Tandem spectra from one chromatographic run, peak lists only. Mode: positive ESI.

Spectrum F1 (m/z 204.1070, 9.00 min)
mz_values: [190.120, 189.115, 188.107, 175.094, 174.091, 146.101, 117.078]
intensity_values: [8, 100, 77, 4, 8, 7, 8]

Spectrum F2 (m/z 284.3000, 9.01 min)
mz_values: [267.179, 243.138, 225.122, 211.179, 188.954, 185.968, 175.139, 172.089, 125.071, 120.989, 105.074, 93.069, 77.041]
intensity_values: [13, 100, 15, 17, 13, 13, 13, 14, 18, 13, 20, 14, 23]

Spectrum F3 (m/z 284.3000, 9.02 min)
mz_values: [266.110, 244.149, 244.133, 223.149, 183.058, 179.034, 174.984, 161.010, 160.950, 152.114, 147.123, 91.002, 87.059, 67.055]
intensity_values: [61, 100, 91, 72, 57, 43, 48, 46, 48, 63, 59, 52, 43, 43]

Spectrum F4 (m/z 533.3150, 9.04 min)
mz_values: [211.120, 211.108, 156.055, 155.047, 98.985]
intensity_values: [9, 26, 4, 44, 100]

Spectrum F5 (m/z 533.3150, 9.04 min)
mz_values: [268.189, 268.176, 267.172, 211.111, 155.048, 98.992, 98.984]
intensity_values: [5, 6, 12, 53, 61, 16, 100]

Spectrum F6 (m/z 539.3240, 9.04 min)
mz_values: [274.197, 274.182, 273.181, 217.123, 217.115, 161.053]
intensity_values: [4, 11, 100, 14, 7, 8]

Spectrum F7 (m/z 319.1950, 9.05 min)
mz_values: [279.100, 261.233, 260.185, 252.164, 235.166, 218.939, 199.111, 192.987, 161.998, 137.095, 95.018]
intensity_values: [100, 29, 29, 34, 28, 53, 35, 29, 49, 68, 37]

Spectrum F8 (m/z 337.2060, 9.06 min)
mz_values: [249.182, 249.149, 235.167, 235.135, 221.121, 221.112, 207.099, 207.091, 193.001, 174.868, 150.066, 149.098, 149.055, 93.033]
intensity_values: [16, 100, 13, 65, 31, 14, 40, 13, 12, 17, 14, 20, 13, 13]

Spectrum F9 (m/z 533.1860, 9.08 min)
mz_values: [375.146, 359.197, 352.781, 334.178, 310.187, 290.037, 263.170, 262.122, 232.974, 221.156, 215.079, 152.090, 107.969, 98.987]
intensity_values: [26, 32, 33, 29, 31, 28, 43, 100, 28, 29, 53, 50, 25, 31]

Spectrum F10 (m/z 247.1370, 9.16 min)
mz_values: [173.123, 165.118, 165.063, 165.023, 148.092, 132.039, 124.088, 124.081, 107.059]
intensity_values: [6, 11, 6, 5, 23, 5, 100, 28, 9]

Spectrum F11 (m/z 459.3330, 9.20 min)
mz_values: [424.020, 367.183, 357.198, 355.157, 335.853, 335.154, 317.173, 287.116, 279.035, 266.210, 219.089, 216.024, 212.953, 172.117]
intensity_values: [100, 22, 17, 17, 38, 24, 18, 21, 17, 23, 19, 24, 19, 20]

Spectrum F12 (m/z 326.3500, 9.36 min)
mz_values: [286.102, 285.303, 285.106, 251.055, 226.882, 215.024, 209.892, 193.099, 187.222, 180.872, 133.109, 110.979, 89.063, 85.031]
intensity_values: [76, 52, 100, 30, 83, 29, 48, 45, 29, 38, 37, 32, 29, 65]

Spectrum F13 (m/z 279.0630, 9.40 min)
mz_values: [202.050, 201.047]
intensity_values: [10, 100]

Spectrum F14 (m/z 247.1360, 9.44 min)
mz_values: [148.087, 148.077, 124.089, 124.080, 107.060]
intensity_values: [4, 4, 100, 20, 11]

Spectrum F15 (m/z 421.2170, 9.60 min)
mz_values: [340.050, 321.163, 321.138, 303.230, 293.179, 268.108, 247.077, 239.112, 203.052, 203.044, 201.083, 184.980, 146.988, 146.978]
intensity_values: [23, 52, 100, 21, 17, 36, 42, 25, 37, 44, 30, 16, 98, 32]

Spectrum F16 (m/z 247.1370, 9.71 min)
mz_values: [232.117, 166.120, 166.051, 148.089, 141.006, 136.928, 125.090, 124.089, 107.087, 83.062, 79.053, 66.039]
intensity_values: [4, 5, 4, 8, 4, 5, 11, 100, 11, 5, 5, 17]

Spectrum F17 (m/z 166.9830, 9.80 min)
mz_values: [149.116, 132.992, 105.071, 98.966, 95.055, 84.967, 84.961, 81.047, 79.052, 67.935]
intensity_values: [6, 7, 5, 11, 7, 22, 100, 5, 6, 7]

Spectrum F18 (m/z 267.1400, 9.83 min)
mz_values: [250.219, 237.140, 210.038, 209.037, 208.033, 207.092, 192.992, 192.984, 182.064, 178.118, 113.944, 98.983, 98.961, 80.969]
intensity_values: [22, 7, 15, 25, 9, 8, 7, 8, 13, 6, 17, 100, 9, 6]

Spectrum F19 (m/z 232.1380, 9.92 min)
mz_values: [174.094, 173.052, 172.134, 162.100, 161.084, 160.088, 160.082, 154.068, 151.010, 144.098, 134.096, 133.090, 118.068, 96.997]
intensity_values: [8, 5, 5, 12, 100, 13, 9, 6, 14, 6, 5, 26, 6, 5]

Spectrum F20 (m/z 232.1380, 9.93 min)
mz_values: [179.063, 162.086, 161.084, 160.079, 150.914, 146.063, 134.085, 133.091, 133.050, 119.032, 107.934, 107.086, 105.958, 105.074]
intensity_values: [11, 10, 100, 39, 8, 6, 6, 5, 17, 5, 6, 7, 6, 6]

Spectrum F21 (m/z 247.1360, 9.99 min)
mz_values: [166.120, 148.096, 125.089, 124.087, 123.116, 117.058, 107.058, 83.062, 83.057, 81.071]
intensity_values: [11, 5, 5, 100, 4, 4, 13, 8, 8, 7]

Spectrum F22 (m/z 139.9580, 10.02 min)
mz_values: [100.077, 100.073, 98.990, 98.984, 98.964, 95.053, 80.979, 80.973]
intensity_values: [100, 37, 8, 24, 5, 5, 16, 32]

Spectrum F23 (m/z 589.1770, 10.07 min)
mz_values: [490.727, 437.843, 372.170, 305.047, 187.096, 90.067]
intensity_values: [54, 94, 100, 77, 97, 74]

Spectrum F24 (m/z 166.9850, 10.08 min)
mz_values: [128.056, 124.086, 123.100, 105.076, 84.960, 84.945, 79.057]
intensity_values: [5, 6, 6, 17, 100, 20, 7]

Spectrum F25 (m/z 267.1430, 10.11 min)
mz_values: [231.154, 227.054, 223.134, 200.127, 179.132, 156.982, 136.062, 113.938, 109.098, 101.947, 98.984, 95.084, 81.075, 80.946]
intensity_values: [7, 8, 11, 6, 6, 6, 12, 7, 10, 6, 100, 6, 17, 7]

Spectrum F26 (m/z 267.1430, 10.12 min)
mz_values: [239.203, 227.200, 227.162, 219.077, 181.101, 167.873, 165.095, 149.902, 109.098, 98.986, 84.963, 84.956, 81.073, 81.068]
intensity_values: [10, 7, 7, 12, 6, 8, 6, 7, 7, 100, 6, 7, 15, 7]

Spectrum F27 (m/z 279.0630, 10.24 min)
mz_values: [202.049, 201.046]
intensity_values: [13, 100]

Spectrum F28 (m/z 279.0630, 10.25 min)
mz_values: [202.050, 201.047]
intensity_values: [13, 100]

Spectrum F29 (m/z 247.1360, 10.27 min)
mz_values: [229.204, 206.184, 202.051, 189.072, 175.094, 151.119, 148.095, 148.090, 131.081, 124.087, 123.119, 123.086, 121.091, 108.093]
intensity_values: [8, 5, 11, 5, 5, 12, 5, 18, 7, 100, 5, 7, 7, 9]

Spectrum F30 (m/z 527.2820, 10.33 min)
mz_values: [427.520, 372.799, 313.043, 311.173, 306.858, 290.144, 283.852, 283.092, 270.147, 269.148, 247.166, 232.969, 223.877, 182.959]
intensity_values: [49, 27, 28, 33, 27, 27, 35, 33, 32, 100, 27, 31, 37, 27]

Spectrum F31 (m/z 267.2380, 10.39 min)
mz_values: [221.132, 185.092, 185.051, 161.105, 150.078, 149.101, 149.059, 140.006, 139.012, 137.106, 109.097, 98.985, 81.069, 67.054]
intensity_values: [10, 6, 10, 5, 5, 5, 5, 8, 14, 5, 13, 100, 13, 5]

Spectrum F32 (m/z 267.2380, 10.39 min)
mz_values: [222.096, 184.883, 179.905, 147.086, 141.109, 136.058, 112.110, 109.106, 101.953, 98.987, 95.091, 81.069]
intensity_values: [7, 5, 5, 7, 8, 5, 5, 7, 5, 100, 11, 11]

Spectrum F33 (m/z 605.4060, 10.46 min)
mz_values: [595.243, 594.228, 587.071, 519.905, 517.589, 463.858, 429.423, 424.815, 389.215, 334.240]
intensity_values: [42, 42, 42, 49, 42, 100, 44, 65, 51, 56]

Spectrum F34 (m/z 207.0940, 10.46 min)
mz_values: [148.092, 148.083, 124.968, 124.088, 124.082, 98.960, 97.955, 84.960]
intensity_values: [17, 6, 10, 10, 8, 6, 5, 100]

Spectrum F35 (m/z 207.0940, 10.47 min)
mz_values: [149.065, 148.091, 124.971, 124.087, 98.967, 97.953, 84.960]
intensity_values: [10, 17, 4, 16, 6, 7, 100]

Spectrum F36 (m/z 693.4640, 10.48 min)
mz_values: [693.470, 606.499, 606.056, 595.404, 577.217, 566.808, 558.897, 488.884, 481.781, 464.414, 373.718, 309.071, 282.807]
intensity_values: [100, 1, 1, 3, 2, 1, 2, 1, 1, 1, 1, 1, 1]

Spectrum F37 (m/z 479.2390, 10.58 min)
mz_values: [367.156, 367.143, 367.134, 319.178, 319.164, 318.164, 317.166, 317.151, 206.036, 205.031, 158.072, 157.062, 156.068, 156.054]
intensity_values: [7, 10, 17, 9, 16, 100, 8, 13, 6, 15, 7, 20, 6, 25]

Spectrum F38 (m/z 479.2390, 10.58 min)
mz_values: [367.141, 319.177, 319.164, 318.165, 317.152, 206.040, 205.043, 205.035, 198.002, 185.105, 157.069, 156.055, 146.917, 139.984]
intensity_values: [29, 6, 22, 100, 38, 7, 6, 13, 4, 8, 9, 52, 7, 6]

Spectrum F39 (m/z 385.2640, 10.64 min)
mz_values: [327.930, 312.092, 287.914, 280.838, 275.163, 265.154, 259.119, 259.030, 258.107, 251.088, 217.112, 174.990, 151.044, 135.081]
intensity_values: [53, 50, 61, 100, 76, 87, 50, 50, 71, 55, 61, 50, 74, 63]

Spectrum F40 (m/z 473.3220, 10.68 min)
mz_values: [433.313, 432.265, 333.097, 312.128, 305.156, 305.143, 229.237, 184.891, 179.030]
intensity_values: [50, 61, 58, 64, 50, 100, 53, 61, 92]

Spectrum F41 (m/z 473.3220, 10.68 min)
mz_values: [469.317, 456.379, 433.172, 418.720, 390.972, 347.969, 345.255, 331.807, 309.290, 290.841, 246.184, 242.857, 205.044, 189.046]
intensity_values: [29, 31, 63, 33, 61, 42, 37, 36, 28, 32, 100, 33, 28, 31]

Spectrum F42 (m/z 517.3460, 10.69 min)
mz_values: [477.412, 477.269, 477.225, 394.053, 315.909, 292.171, 235.091, 150.057, 140.918]
intensity_values: [91, 91, 91, 100, 100, 95, 91, 91, 100]

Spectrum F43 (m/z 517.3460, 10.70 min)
mz_values: [517.352, 477.917, 476.379, 436.764, 414.967, 312.090, 308.996, 300.998, 289.041, 225.152, 178.045, 107.963]
intensity_values: [100, 16, 19, 18, 24, 22, 16, 20, 17, 18, 16, 18]

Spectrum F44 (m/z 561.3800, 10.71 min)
mz_values: [556.104, 555.520, 475.178, 439.807, 431.033, 377.170, 371.187, 353.156, 343.881, 302.078, 275.180]
intensity_values: [100, 34, 19, 22, 19, 20, 94, 23, 27, 32, 19]

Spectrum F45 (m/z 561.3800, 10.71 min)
mz_values: [479.830, 476.474, 470.902, 445.732, 436.323, 422.165, 379.956, 378.655, 338.201, 332.939, 256.838, 214.033, 109.098]
intensity_values: [40, 100, 28, 39, 27, 27, 37, 24, 27, 24, 27, 36, 24]

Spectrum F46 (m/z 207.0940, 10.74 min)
mz_values: [166.110, 165.115, 148.091, 148.085, 135.090, 125.098, 124.962, 124.087, 122.979, 98.966, 98.961, 97.958, 84.960, 83.057]
intensity_values: [6, 9, 10, 11, 4, 4, 18, 35, 5, 12, 22, 9, 100, 10]

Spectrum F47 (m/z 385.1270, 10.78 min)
mz_values: [344.227, 313.200, 303.204, 299.216, 281.093, 273.168, 237.251, 223.096, 221.882, 181.056, 177.089, 174.942, 119.088, 80.948]
intensity_values: [50, 63, 46, 100, 63, 72, 54, 43, 43, 100, 48, 52, 43, 43]

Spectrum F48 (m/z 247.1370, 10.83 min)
mz_values: [230.158, 206.180, 189.112, 183.076, 165.122, 165.114, 148.088, 124.089, 124.083, 108.066, 93.077]
intensity_values: [13, 6, 5, 4, 5, 5, 7, 100, 23, 9, 11]

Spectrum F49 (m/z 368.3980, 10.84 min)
mz_values: [329.243, 327.089, 291.185, 264.016, 262.185, 250.159, 235.145, 196.018, 185.016, 169.090, 158.979, 153.073, 140.068, 114.991]
intensity_values: [42, 33, 31, 29, 27, 36, 28, 63, 33, 28, 32, 35, 35, 100]

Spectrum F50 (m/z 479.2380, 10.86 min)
mz_values: [368.146, 367.154, 367.136, 319.169, 318.184, 318.163, 317.157, 206.038, 205.032, 205.023, 183.088, 157.072, 157.063, 156.055]
intensity_values: [13, 8, 31, 16, 16, 100, 8, 10, 8, 5, 8, 5, 19, 44]

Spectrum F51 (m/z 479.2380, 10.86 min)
mz_values: [368.142, 367.157, 367.138, 319.168, 318.164, 317.156, 317.141, 206.037, 205.027, 184.101, 183.085, 157.064, 156.064, 156.055]
intensity_values: [5, 4, 32, 32, 100, 11, 8, 6, 6, 5, 6, 19, 5, 31]

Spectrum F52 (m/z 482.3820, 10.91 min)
mz_values: [441.293, 342.914, 288.851, 284.176, 283.186, 283.176, 242.853, 195.133, 134.094, 134.083, 133.086, 91.055, 89.058, 89.054]
intensity_values: [33, 9, 12, 13, 13, 45, 21, 10, 8, 11, 100, 9, 38, 18]

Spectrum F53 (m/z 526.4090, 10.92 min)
mz_values: [381.071, 333.199, 327.202, 309.195, 248.925, 231.057, 178.126, 177.111, 133.094, 133.085, 90.067, 89.065, 89.059]
intensity_values: [5, 9, 49, 9, 5, 4, 7, 8, 17, 100, 11, 16, 22]

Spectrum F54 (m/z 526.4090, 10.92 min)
mz_values: [439.139, 328.198, 327.201, 323.902, 201.161, 177.120, 177.110, 164.111, 134.088, 133.095, 133.089, 133.079, 90.062, 89.061]
intensity_values: [7, 12, 51, 5, 5, 27, 28, 5, 16, 33, 100, 17, 8, 59]

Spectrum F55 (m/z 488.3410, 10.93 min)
mz_values: [480.188, 448.005, 418.113, 247.038, 235.178, 234.007, 155.088, 110.073]
intensity_values: [75, 96, 96, 86, 79, 86, 75, 100]

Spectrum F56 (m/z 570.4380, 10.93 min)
mz_values: [489.706, 371.227, 328.210, 283.181, 265.167, 218.084, 179.121, 177.125, 177.110, 133.089, 131.069, 90.062, 89.063, 89.056]
intensity_values: [6, 40, 5, 8, 5, 5, 5, 6, 24, 100, 7, 7, 43, 11]

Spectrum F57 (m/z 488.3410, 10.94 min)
mz_values: [448.227, 417.497, 409.981, 401.874, 376.112, 362.965, 324.731, 317.070, 269.069, 234.056, 221.100, 165.089, 90.975, 80.944]
intensity_values: [35, 36, 36, 35, 38, 35, 33, 100, 49, 36, 35, 36, 42, 36]

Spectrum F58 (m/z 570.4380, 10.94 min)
mz_values: [525.371, 372.221, 371.258, 371.239, 371.226, 371.161, 327.198, 221.147, 195.114, 177.113, 134.091, 133.088, 89.064, 89.058]
intensity_values: [7, 10, 8, 32, 77, 6, 9, 16, 6, 60, 6, 100, 46, 32]

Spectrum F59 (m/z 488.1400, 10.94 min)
mz_values: [390.956, 329.870, 155.031]
intensity_values: [100, 39, 42]

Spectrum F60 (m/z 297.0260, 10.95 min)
mz_values: [282.062, 282.053, 281.054, 265.032, 265.020, 256.274, 256.263, 248.990, 124.087, 93.074, 91.056, 83.051, 71.089, 70.075]
intensity_values: [41, 11, 57, 28, 100, 18, 32, 43, 29, 15, 13, 10, 10, 10]

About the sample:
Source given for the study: cover crops
Preparation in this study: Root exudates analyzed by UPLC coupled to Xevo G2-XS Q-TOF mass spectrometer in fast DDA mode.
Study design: Root exudates of about 19 cover crop species were profiled by untapped LC-MS/MS in data-dependent acquisition mode. Each species has about three replicates, alongside pooled QC and blank samples. The design supports comparing exudate profiles between species.
Material: root exudate
Data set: CoverCrop RootExudates LCMS/MS DDA
